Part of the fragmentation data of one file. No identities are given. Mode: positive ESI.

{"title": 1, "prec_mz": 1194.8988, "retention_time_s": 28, "masses": [1191.4509, 441.2688, 424.7852], "heights": [100, 89, 71]}

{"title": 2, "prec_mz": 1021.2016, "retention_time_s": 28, "masses": [996.6089, 828.5103, 745.1216, 678.4344, 635.3983, 634.4048, 541.0030, 537.6190, 519.2308, 485.3001, 466.1592, 452.1491, 441.2699, 415.2614, 414.2672], "heights": [64, 100, 64, 66, 84, 98, 60, 61, 69, 97, 65, 67, 99, 62, 75]}

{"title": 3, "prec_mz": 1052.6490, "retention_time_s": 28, "masses": [943.5934, 529.3301, 498.5777, 498.3436], "heights": [73, 100, 61, 61]}

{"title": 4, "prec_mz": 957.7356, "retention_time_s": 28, "masses": [943.5790, 916.5620, 914.5553, 899.5490, 898.5601, 811.5016, 784.4813, 767.4739, 723.4447, 696.4479, 678.4293, 645.7798, 635.3853, 634.4062, 613.1016, 599.2066, 591.3648, 529.3224, 502.3257, 494.6877, 459.2825, 441.2738, 415.2541, 414.2703], "heights": [76, 64, 66, 58, 57, 53, 64, 70, 55, 57, 63, 45, 47, 58, 46, 44, 74, 51, 47, 42, 65, 81, 83, 100]}

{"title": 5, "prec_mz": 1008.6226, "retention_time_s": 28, "masses": [1004.6350, 960.6020, 942.5914, 925.8673, 898.5524, 855.5316, 854.5240, 811.4894, 784.4918, 722.4579, 633.7946, 606.3764, 573.3419, 529.3223, 459.2869, 456.8756, 441.2739, 415.2601], "heights": [86, 85, 100, 67, 71, 84, 59, 90, 67, 66, 55, 49, 53, 60, 55, 45, 72, 43]}

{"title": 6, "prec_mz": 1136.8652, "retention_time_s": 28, "masses": [1074.6599, 1031.6246, 1030.6421, 986.6162, 898.5654, 872.5438, 854.5339, 837.5151, 810.5097, 806.4787, 779.0754, 767.4704, 766.4890, 740.4545, 678.4306, 634.3893, 590.3661, 573.3528, 547.3434, 529.3196, 487.3079, 485.2970, 459.2855, 458.2971, 441.2714, 427.0448, 415.2563, 414.2704], "heights": [90, 67, 93, 85, 99, 64, 75, 64, 54, 47, 52, 95, 62, 74, 59, 54, 65, 74, 46, 52, 51, 99, 52, 100, 99, 49, 63, 82]}

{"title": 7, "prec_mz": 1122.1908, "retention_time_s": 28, "masses": [1122.1879, 1074.6544, 1048.6345, 1031.6361, 1030.6370, 986.6276, 943.5674, 926.5551, 916.5707, 898.5715, 828.5105, 723.4419, 722.4589, 710.5818, 705.4315, 696.4373, 678.4260, 661.4028, 591.3647, 590.3776, 573.3533, 529.3242, 503.3131, 485.2924, 441.2728, 421.2669, 415.2577, 414.2720], "heights": [25, 28, 26, 25, 22, 28, 22, 25, 27, 34, 27, 23, 28, 22, 28, 25, 24, 32, 22, 36, 31, 33, 26, 24, 100, 23, 27, 36]}

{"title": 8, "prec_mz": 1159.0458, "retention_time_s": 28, "masses": [1118.7056, 1031.6321, 943.5698, 942.5975, 898.5632, 678.4241, 652.4134, 634.3847, 573.3505, 541.4720, 529.3202, 503.3114, 486.6019, 485.2983, 459.2844, 443.2861, 441.2710, 415.2532, 414.2687, 414.0951], "heights": [72, 71, 77, 65, 72, 61, 63, 56, 61, 62, 60, 71, 49, 99, 60, 52, 85, 56, 100, 56]}

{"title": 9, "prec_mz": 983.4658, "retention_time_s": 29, "masses": [974.6003, 961.6029, 960.6042, 943.5671, 942.5859, 899.5459, 855.5336, 828.5251, 811.4990, 810.5140, 784.5049, 768.4767, 767.4818, 661.3988, 652.4184, 591.3644, 547.3478, 546.3496, 532.3406, 529.3256, 503.3088, 485.2992, 459.2840, 441.2720, 432.2763, 415.2543, 414.2715], "heights": [28, 24, 31, 49, 36, 36, 100, 29, 32, 44, 24, 29, 46, 39, 23, 38, 33, 86, 24, 42, 47, 43, 31, 81, 22, 92, 31]}

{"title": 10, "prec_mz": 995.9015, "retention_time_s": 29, "masses": [975.2310, 943.5669, 872.5333, 837.5001, 747.4124, 696.4331, 635.3939, 591.3664, 573.3505, 538.0074, 503.3061, 502.3237, 485.2975, 458.2964, 441.2734, 415.2562, 414.2687, 406.2554], "heights": [28, 40, 33, 30, 32, 34, 33, 34, 39, 24, 29, 40, 54, 26, 100, 43, 24, 30]}

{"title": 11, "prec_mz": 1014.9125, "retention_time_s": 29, "masses": [960.5850, 791.3030, 617.3768, 573.3517, 496.4300, 485.2952, 459.2840, 458.2999, 441.2710, 415.2523], "heights": [79, 65, 70, 77, 57, 74, 58, 63, 100, 67]}

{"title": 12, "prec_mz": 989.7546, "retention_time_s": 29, "masses": [987.6053, 986.6021, 960.6011, 943.5818, 942.5916, 899.5590, 855.5208, 854.5331, 828.5229, 811.4991, 810.5110, 749.4610, 723.4448, 722.4551, 679.4128, 661.4052, 635.3928, 591.3627, 590.3820, 573.3483, 547.3400, 546.3461, 503.3101, 485.2965, 459.2809, 458.2934, 441.2699, 415.2545, 414.2697], "heights": [30, 49, 69, 67, 73, 72, 28, 33, 63, 59, 28, 35, 30, 36, 26, 30, 37, 27, 28, 62, 27, 32, 28, 72, 33, 28, 100, 40, 33]}

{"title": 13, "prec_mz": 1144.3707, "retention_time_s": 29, "masses": [960.6132, 956.3763, 898.5505, 634.3870, 617.3849, 608.3937, 573.3411, 441.2693, 414.2696], "heights": [90, 65, 73, 49, 51, 56, 51, 100, 60]}

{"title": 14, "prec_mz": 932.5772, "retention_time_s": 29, "masses": [930.5928, 899.5422, 873.5383, 872.5242, 855.5194, 828.5131, 811.4956, 767.4792, 723.4523, 722.4579, 635.3951, 634.4088, 547.3371, 503.3033, 485.2991, 476.3102, 459.2843, 441.2724, 415.2581], "heights": [26, 30, 38, 28, 32, 30, 39, 34, 38, 28, 32, 30, 42, 43, 78, 29, 100, 90, 81]}

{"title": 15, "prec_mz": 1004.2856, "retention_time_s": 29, "masses": [1004.2980, 969.5961, 960.5826, 943.5837, 899.5582, 898.5607, 872.5363, 854.5322, 811.5101, 810.5064, 723.4644, 722.4522, 704.4349, 679.4340, 634.4056, 591.3763, 573.3511, 547.3387, 529.3222, 503.3090, 502.3316, 493.8121, 485.2948, 459.2798, 441.2672, 415.2583], "heights": [38, 29, 41, 51, 47, 39, 36, 47, 42, 50, 28, 33, 29, 37, 28, 38, 47, 44, 51, 51, 32, 34, 41, 48, 100, 31]}

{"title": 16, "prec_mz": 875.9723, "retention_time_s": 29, "masses": [872.5494, 767.4720, 724.4428, 723.4484, 696.4387, 679.4235, 634.3983, 608.3871, 591.3630, 553.3503, 547.3386, 546.3524, 529.3268, 503.3132, 502.3233, 485.2965, 475.3279, 459.2789, 441.2713, 415.2567, 414.2636], "heights": [46, 36, 36, 49, 43, 37, 31, 41, 40, 30, 100, 51, 61, 45, 30, 49, 31, 51, 66, 44, 30]}

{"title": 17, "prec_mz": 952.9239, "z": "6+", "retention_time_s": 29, "masses": [4725.7031, 3685.5146, 3592.3342, 2374.4553, 1455.1946, 1295.8026, 1251.7699, 740.4610, 462.1939, 397.2456], "heights": [82, 73, 67, 76, 76, 61, 75, 56, 53, 100]}

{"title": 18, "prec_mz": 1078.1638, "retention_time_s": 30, "masses": [1075.6603, 1031.6454, 1004.6229, 987.6165, 943.5852, 942.5872, 898.5735, 811.5075, 810.5074, 767.4760, 766.4861, 705.4326, 635.3914, 617.3799, 573.3533, 547.3365, 529.3230, 459.2842, 441.2732, 414.2720], "heights": [60, 50, 44, 46, 48, 46, 43, 50, 48, 56, 48, 41, 42, 46, 55, 53, 51, 51, 100, 52]}

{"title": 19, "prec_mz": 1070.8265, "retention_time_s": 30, "masses": [1053.1448, 1030.6389, 1004.6260, 986.6174, 961.5975, 942.5761, 899.5607, 872.5585, 767.4724, 723.4457, 722.4602, 679.4182, 635.3860, 634.4069, 573.3503, 529.3254, 503.3076, 485.2979, 458.2959, 441.2707, 439.2555, 415.2532, 414.2709], "heights": [33, 100, 43, 41, 35, 47, 33, 40, 33, 35, 37, 35, 54, 34, 54, 49, 44, 41, 40, 100, 33, 37, 35]}

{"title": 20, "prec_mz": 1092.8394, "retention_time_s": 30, "masses": [1084.1934, 1076.6807, 1074.6715, 1031.6418, 987.6153, 899.5605, 898.5537, 810.5101, 768.4758, 767.4838, 766.4777, 679.4323, 661.4081, 617.3767, 591.3666, 590.3752, 573.3489, 503.3106, 502.3255, 485.3018, 441.2723, 414.2709], "heights": [69, 56, 71, 81, 64, 82, 90, 91, 53, 60, 64, 56, 64, 61, 54, 49, 78, 66, 69, 60, 100, 60]}

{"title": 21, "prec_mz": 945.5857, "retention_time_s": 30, "masses": [943.5828, 916.5710, 914.5699, 898.5583, 811.4888, 784.4877, 767.4767, 679.4103, 678.4359, 635.3943, 634.4079, 617.3777, 547.3327, 529.3240, 520.3372, 503.3061, 485.2957, 459.2853, 458.2939, 441.2704, 415.2558, 414.2702], "heights": [36, 43, 28, 83, 76, 34, 27, 67, 41, 28, 31, 43, 30, 39, 27, 30, 73, 38, 34, 43, 100, 32]}

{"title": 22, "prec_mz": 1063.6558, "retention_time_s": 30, "masses": [1031.6281, 987.6119, 943.5765, 898.5599, 855.5289, 854.5317, 811.4958, 723.4435, 722.4573, 661.4003, 634.4026, 593.3864, 591.3627, 544.3324, 543.6274, 529.3224, 502.3225, 485.2995, 459.2806, 441.2714, 415.2600, 414.2724], "heights": [30, 35, 38, 33, 43, 47, 29, 33, 44, 35, 41, 31, 33, 27, 26, 35, 39, 26, 31, 100, 37, 33]}

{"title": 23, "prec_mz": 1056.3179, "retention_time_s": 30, "masses": [1048.6371, 943.5845, 900.5624, 854.5372, 810.5074, 723.4553, 637.1370, 617.3752, 591.3649, 547.3401, 546.3495, 540.8481, 529.3254, 502.3172, 485.2979, 458.2940, 450.0707, 447.1465, 441.2722, 415.2581, 414.2697], "heights": [44, 33, 41, 94, 28, 31, 27, 27, 57, 34, 28, 24, 36, 30, 45, 41, 26, 26, 100, 25, 30]}

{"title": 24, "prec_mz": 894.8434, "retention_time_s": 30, "masses": [855.5275, 828.5234, 811.4913, 745.8474, 722.4471, 696.4329, 679.4171, 661.4064, 635.3940, 617.3819, 591.3604, 590.3743, 547.3389, 529.3319, 503.3109, 502.3325, 476.3069, 459.2796, 441.2705, 415.2552, 414.2653, 410.7073], "heights": [44, 90, 45, 29, 28, 32, 50, 39, 52, 28, 91, 30, 40, 22, 100, 36, 40, 55, 54, 44, 32, 23]}

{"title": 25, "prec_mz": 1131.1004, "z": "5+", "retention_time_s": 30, "masses": [4394.0493, 1361.2781, 872.5458, 810.5071, 504.3064, 397.2454], "heights": [100, 75, 78, 65, 55, 61]}

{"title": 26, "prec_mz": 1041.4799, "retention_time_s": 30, "masses": [986.6133, 942.5822, 916.5703, 855.5234, 788.9971, 784.4815, 767.4747, 723.4487, 721.9183, 679.4235, 635.3890, 591.3597, 590.3738, 566.0439, 547.3576, 529.3185, 503.3113, 502.3223, 496.0727, 485.3017, 472.1781, 459.2801, 441.2708, 414.2686], "heights": [68, 97, 76, 52, 64, 59, 59, 88, 58, 64, 70, 55, 54, 55, 47, 65, 76, 71, 44, 45, 48, 97, 100, 54]}

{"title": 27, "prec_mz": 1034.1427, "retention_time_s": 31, "masses": [1004.6174, 987.6026, 943.5730, 942.5862, 872.5265, 854.5447, 811.5027, 810.5005, 784.4879, 766.4879, 740.4599, 679.4207, 617.3712, 573.3507, 547.3417, 546.3499, 529.3267, 503.3062, 485.2979, 459.2859, 458.2964, 441.2705, 415.2555, 414.2696], "heights": [51, 60, 72, 96, 54, 57, 75, 78, 71, 82, 66, 57, 65, 72, 51, 64, 70, 76, 62, 76, 70, 100, 87, 75]}

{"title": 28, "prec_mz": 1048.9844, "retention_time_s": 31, "masses": [1031.6302, 986.6093, 942.5869, 899.5514, 837.5021, 828.5071, 764.9914, 749.4689, 722.4556, 705.4323, 635.3862, 617.3738, 547.3367, 544.3357, 529.3234, 503.3144, 485.2980, 476.3125, 459.2829, 458.2982, 441.2699, 415.2545, 414.2717], "heights": [38, 58, 56, 58, 33, 31, 29, 30, 38, 29, 36, 29, 33, 24, 46, 27, 33, 25, 34, 47, 100, 43, 35]}

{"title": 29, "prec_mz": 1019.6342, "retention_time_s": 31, "masses": [986.6321, 916.5653, 617.3774, 591.3778, 573.3549, 535.1273, 485.2943, 459.2784, 456.5546, 443.2878, 441.2709, 439.2539, 432.2885, 415.2517], "heights": [82, 77, 100, 65, 90, 64, 65, 93, 62, 56, 98, 66, 61, 78]}

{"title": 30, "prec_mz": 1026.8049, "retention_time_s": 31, "masses": [987.6103, 986.6108, 960.5984, 943.5930, 942.5878, 898.5670, 855.5289, 826.5021, 766.4850, 723.4482, 705.4223, 590.3610, 587.2081, 584.4354, 554.1440, 553.9304, 547.3424, 546.3465, 529.3259, 485.2999, 466.2999, 459.2867, 458.2993, 441.2713, 415.2509], "heights": [43, 49, 47, 59, 43, 43, 35, 33, 55, 31, 41, 29, 31, 26, 30, 27, 38, 57, 40, 42, 30, 38, 32, 100, 37]}

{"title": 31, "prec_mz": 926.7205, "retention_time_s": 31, "masses": [916.5795, 861.7493, 837.5236, 767.4660, 723.4415, 635.5547, 635.3930, 619.9378, 590.3763, 441.2701, 415.2590, 413.6927], "heights": [75, 66, 66, 74, 93, 63, 87, 88, 84, 85, 100, 58]}

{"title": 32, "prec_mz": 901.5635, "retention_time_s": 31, "masses": [899.5574, 872.5435, 855.5144, 784.5070, 767.4619, 722.4663, 679.4270, 678.4271, 652.6898, 652.4116, 608.3929, 592.5198, 591.3613, 529.3217, 503.3112, 485.2953, 459.2811, 441.2715, 435.5209, 415.2591], "heights": [41, 39, 29, 31, 33, 29, 24, 27, 24, 29, 25, 26, 43, 27, 34, 31, 46, 100, 22, 43]}

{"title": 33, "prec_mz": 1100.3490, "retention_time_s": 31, "masses": [1074.6729, 996.5703, 898.5508, 854.5354, 559.4769, 558.4424, 485.2972, 444.2908], "heights": [85, 72, 100, 68, 64, 55, 99, 59]}

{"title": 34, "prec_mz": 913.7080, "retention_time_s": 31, "masses": [767.4742, 562.0786, 547.3438, 530.4299, 519.1555, 503.3091, 459.2858, 441.2724, 415.2545], "heights": [53, 60, 49, 46, 48, 74, 44, 100, 50]}

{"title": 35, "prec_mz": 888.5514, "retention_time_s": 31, "masses": [794.3211, 679.4098, 635.3827, 634.4078, 500.2913, 498.5434, 459.2785, 441.2705], "heights": [73, 90, 100, 90, 58, 63, 75, 91]}

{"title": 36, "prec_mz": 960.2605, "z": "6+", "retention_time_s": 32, "masses": [4789.9951, 4043.4319, 2257.8860, 2132.1296, 1356.8641, 892.9148, 683.1398, 617.3740, 595.1650, 589.6524, 397.2442], "heights": [100, 84, 80, 83, 70, 74, 62, 55, 58, 64, 95]}

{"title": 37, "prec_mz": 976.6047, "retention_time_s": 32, "masses": [717.8717, 601.8586, 518.9432, 458.2996, 448.0686], "heights": [95, 85, 82, 84, 100]}

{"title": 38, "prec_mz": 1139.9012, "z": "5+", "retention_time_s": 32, "masses": [3988.6758, 2591.1887, 1841.3667, 1621.9945, 1536.5713, 1515.8639, 1258.0369, 1225.7863, 1031.6283, 819.3591, 660.3617, 584.5394, 544.6485, 540.4788, 418.8408, 397.2429], "heights": [100, 82, 64, 67, 66, 65, 67, 74, 72, 54, 50, 54, 46, 46, 51, 64]}

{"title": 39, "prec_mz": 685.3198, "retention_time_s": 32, "masses": [601.5355, 584.6440, 547.3311, 440.4869], "heights": [71, 84, 100, 68]}

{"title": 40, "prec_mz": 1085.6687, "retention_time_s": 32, "masses": [899.5544, 767.4686, 538.5529, 442.5635], "heights": [100, 93, 72, 64]}

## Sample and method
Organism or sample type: Homo sapiens
Instrument: Thermo Q Exactive Orbitrap
Genotype: THEM6 knockout 2 (CRISPR)
Extract: butanol-methanol 1:1
Material: prostate cancer cells
Strain: 22Rv1
Run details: chromatography: Reversed phase; Acquity CSH C18 (100 x 2.1mm, 1.7um); condition: 22rv1_T6_KO2
Study: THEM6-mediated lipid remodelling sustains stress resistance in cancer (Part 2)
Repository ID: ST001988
